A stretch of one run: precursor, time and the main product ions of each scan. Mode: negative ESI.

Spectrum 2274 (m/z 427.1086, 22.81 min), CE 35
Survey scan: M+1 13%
# tall [33-100%]
383.114
# short [0-8%]
341.270, 380.680, 409.092

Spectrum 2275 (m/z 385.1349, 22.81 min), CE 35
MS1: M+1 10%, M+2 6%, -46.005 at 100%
# tall [33-100%]
339.244
# short [0-8%]
297.033, 301.131, 340.984, 367.165

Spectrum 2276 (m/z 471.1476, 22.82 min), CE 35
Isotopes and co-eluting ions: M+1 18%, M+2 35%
# tall [33-100%]
341.104, 387.089, 424.852
# medium [8-33%]
308.980, 339.157
# short [0-8%]
179.021, 219.053, 263.225, 307.264, 340.000, 408.677

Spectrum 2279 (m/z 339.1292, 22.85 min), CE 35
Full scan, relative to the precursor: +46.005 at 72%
# tall [33-100%]
207.030
# medium [8-33%]
160.979, 279.167, 293.240
# short [0-8%]
113.060, 131.040, 295.098, 297.233, 321.070

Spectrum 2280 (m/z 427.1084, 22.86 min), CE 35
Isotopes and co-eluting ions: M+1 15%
# tall [33-100%]
383.132
# short [0-8%]
341.276, 380.941, 409.172

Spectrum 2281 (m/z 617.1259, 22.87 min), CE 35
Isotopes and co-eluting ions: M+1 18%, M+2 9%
# tall [33-100%]
275.152, 309.077, 341.025, 487.149
# medium [8-33%]
181.004, 257.127, 307.111, 599.076
# short [0-8%]
289.226, 291.016, 311.238, 342.043, 529.066

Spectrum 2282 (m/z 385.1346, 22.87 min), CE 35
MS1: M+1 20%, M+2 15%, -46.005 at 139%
# tall [33-100%]
339.147
# short [0-8%]
223.072, 240.736, 255.175, 300.787, 343.151, 349.231, 367.217

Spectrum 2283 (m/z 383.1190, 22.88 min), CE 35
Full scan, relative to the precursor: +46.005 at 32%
# tall [33-100%]
341.184
# medium [8-33%]
323.119
# short [0-8%]
179.037, 291.058, 337.200, 339.287, 365.029

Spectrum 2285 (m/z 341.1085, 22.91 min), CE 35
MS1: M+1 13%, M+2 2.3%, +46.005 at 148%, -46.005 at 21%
# tall [33-100%]
178.996
# medium [8-33%]
101.017, 112.998, 118.962, 143.017, 160.975, 295.193, 323.070
# short [0-8%]
130.970, 207.194, 275.097, 280.118

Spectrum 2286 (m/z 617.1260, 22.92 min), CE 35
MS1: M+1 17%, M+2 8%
# tall [33-100%]
275.091, 309.202, 341.007, 487.053
# medium [8-33%]
257.052, 307.072, 598.987
# short [0-8%]
291.184, 570.894

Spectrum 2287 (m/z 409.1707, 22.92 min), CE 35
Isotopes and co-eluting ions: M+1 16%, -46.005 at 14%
# tall [33-100%]
363.242
# medium [8-33%]
179.010, 309.212
# short [0-8%]
149.119, 274.919, 289.076, 293.352, 319.127, 390.835

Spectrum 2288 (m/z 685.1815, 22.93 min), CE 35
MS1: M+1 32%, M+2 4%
# tall [33-100%]
522.227, 668.004
# medium [8-33%]
363.178, 539.171, 582.101, 588.036
# short [0-8%]
304.106, 320.976, 346.316, 364.204, 415.977, 456.936, 494.252, 521.286, 551.928, 556.143, 581.177, 625.711, 626.340, 654.774

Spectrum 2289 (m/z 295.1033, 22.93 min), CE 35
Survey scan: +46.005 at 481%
# tall [33-100%]
251.175, 277.065
# medium [8-33%]
114.952, 133.022, 248.899
# short [0-8%]
89.001, 101.020, 118.893, 143.066, 161.133, 187.179, 222.772, 229.199, 235.078, 237.094, 261.290, 266.832

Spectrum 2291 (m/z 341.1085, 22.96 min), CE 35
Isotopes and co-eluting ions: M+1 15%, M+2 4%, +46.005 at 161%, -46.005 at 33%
# tall [33-100%]
179.007, 295.216
# medium [8-33%]
112.921, 118.979, 142.988, 160.941
# short [0-8%]
101.049, 125.108, 130.940, 133.161, 148.870, 173.172, 207.226, 238.864, 257.152, 278.758, 307.026, 323.028

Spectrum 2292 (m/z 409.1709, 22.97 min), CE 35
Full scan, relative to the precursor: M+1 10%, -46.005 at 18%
# tall [33-100%]
363.151
# medium [8-33%]
179.111, 309.125

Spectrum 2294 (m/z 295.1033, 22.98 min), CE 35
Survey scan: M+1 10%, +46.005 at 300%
# tall [33-100%]
133.042, 251.129, 277.061
# medium [8-33%]
142.991, 235.070, 249.087
# short [0-8%]
88.955, 101.022, 112.958, 114.880, 119.018, 120.881, 130.888, 160.970, 162.928, 179.182, 187.237, 190.919, 193.187, 203.069, 211.149, 221.200, 225.129, 253.258, 279.266

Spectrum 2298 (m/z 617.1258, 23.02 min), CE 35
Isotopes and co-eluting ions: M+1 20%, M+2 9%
# tall [33-100%]
275.190, 309.063, 309.997, 342.251, 488.212, 600.059
# medium [8-33%]
257.079, 258.206, 276.061, 307.155, 308.018, 311.038, 340.400, 341.100, 487.572
# short [0-8%]
180.194, 182.135, 213.013, 266.044, 289.275, 291.205, 292.271, 470.131, 486.570, 529.858, 532.198

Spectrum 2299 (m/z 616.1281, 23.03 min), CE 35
# tall [33-100%]
274.160, 275.124, 308.155, 309.132, 339.992, 341.040, 486.147
# medium [8-33%]
306.060, 306.965, 487.219, 598.186
# short [0-8%]
181.066, 212.984, 232.164, 256.268, 257.127, 265.026, 291.127, 468.107, 483.880, 485.440

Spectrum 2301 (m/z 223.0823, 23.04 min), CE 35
# tall [33-100%]
136.964, 163.076
# medium [8-33%]
134.859, 205.012
# short [0-8%]
125.032, 176.987, 179.053, 180.959

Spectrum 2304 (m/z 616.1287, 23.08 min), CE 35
# tall [33-100%]
275.166, 308.057, 309.159, 340.057, 341.086, 486.035, 598.253
# medium [8-33%]
256.117, 257.242, 274.326, 291.211, 306.066, 307.045, 487.310
# short [0-8%]
181.103, 212.076, 215.161, 238.140, 273.041, 322.867, 452.098, 468.131, 485.396, 580.157

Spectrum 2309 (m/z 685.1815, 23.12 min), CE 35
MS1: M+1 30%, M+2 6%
# tall [33-100%]
667.083
# medium [8-33%]
521.159, 539.107, 581.268, 625.224
# short [0-8%]
302.989, 321.088, 344.975, 363.116, 527.381, 641.882

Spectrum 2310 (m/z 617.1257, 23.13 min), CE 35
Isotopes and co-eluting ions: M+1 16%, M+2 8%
# tall [33-100%]
309.107, 311.200, 343.189, 489.079
# medium [8-33%]
275.168, 277.221, 292.980, 307.249, 310.131, 342.281, 429.067, 487.951, 587.117, 601.219
# short [0-8%]
213.014, 257.125, 291.295, 307.980, 311.987, 340.940, 453.232, 455.347, 471.314, 524.898, 543.089, 572.833, 588.218, 600.344

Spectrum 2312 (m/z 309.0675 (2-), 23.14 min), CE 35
# tall [33-100%]
257.118, 275.130, 291.099
# medium [8-33%]
128.971, 145.120, 147.038, 160.968, 181.032, 212.994
# short [0-8%]
113.090, 178.984, 187.124, 214.986, 233.050, 262.939, 265.176, 281.106

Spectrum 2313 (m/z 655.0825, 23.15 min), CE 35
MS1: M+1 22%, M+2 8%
# tall [33-100%]
345.050, 347.070, 379.160, 525.095, 637.098
# medium [8-33%]
313.107
# short [0-8%]
237.097, 255.120, 256.813, 267.117, 269.208, 275.085, 295.175, 309.280, 311.142, 449.118, 485.378, 493.588, 513.298, 593.326, 603.358, 610.449

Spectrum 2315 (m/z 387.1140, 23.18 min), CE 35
# tall [33-100%]
153.049, 225.048, 341.213
# medium [8-33%]
197.091, 267.074
# short [0-8%]
122.963, 138.035

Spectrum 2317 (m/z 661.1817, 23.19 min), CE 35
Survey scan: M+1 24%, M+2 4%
# tall [33-100%]
471.225, 585.281, 629.210
# medium [8-33%]
513.166, 643.257
# short [0-8%]
214.918, 381.108, 435.058, 453.318, 495.294, 543.019, 567.333, 601.065, 611.300, 619.214, 641.165

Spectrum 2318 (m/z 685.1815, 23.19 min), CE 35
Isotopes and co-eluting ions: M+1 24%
# tall [33-100%]
667.203
# medium [8-33%]
321.112, 521.118, 539.015, 581.193, 625.018
# short [0-8%]
217.075, 303.232, 345.125, 362.995, 479.138, 635.867

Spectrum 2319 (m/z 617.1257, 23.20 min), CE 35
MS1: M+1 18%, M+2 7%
# tall [33-100%]
275.067, 309.141, 311.213, 343.084, 489.229
# medium [8-33%]
257.048, 277.083, 307.042, 310.026, 341.134, 342.279, 429.237, 587.125, 601.090
# short [0-8%]
213.054, 258.111, 259.182, 276.292, 291.050, 293.052, 344.071, 470.190, 471.166, 487.060, 488.002, 543.291, 555.295, 589.655

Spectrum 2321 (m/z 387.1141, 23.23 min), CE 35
# tall [33-100%]
152.973, 225.072, 341.075
# medium [8-33%]
196.936, 266.947
# short [0-8%]
122.899, 137.989, 326.958

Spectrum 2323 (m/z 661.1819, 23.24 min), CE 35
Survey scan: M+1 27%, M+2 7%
# tall [33-100%]
471.193, 585.184, 629.242
# medium [8-33%]
513.317, 601.324, 619.245, 643.195
# short [0-8%]
359.281, 435.144, 453.409, 495.187, 535.202, 566.987, 569.317, 618.626, 640.959

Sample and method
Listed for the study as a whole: Petroselinum crispum, blank sample
Acquired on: LTQ-FT (Thermo Fisher Scientific)
Sample: treatment: greenhouse grown, 15N labeled; organism: Petroselinum crispum; cultivar: Paramount; tissue: shoot
Title: LC-MS analysis of parsley
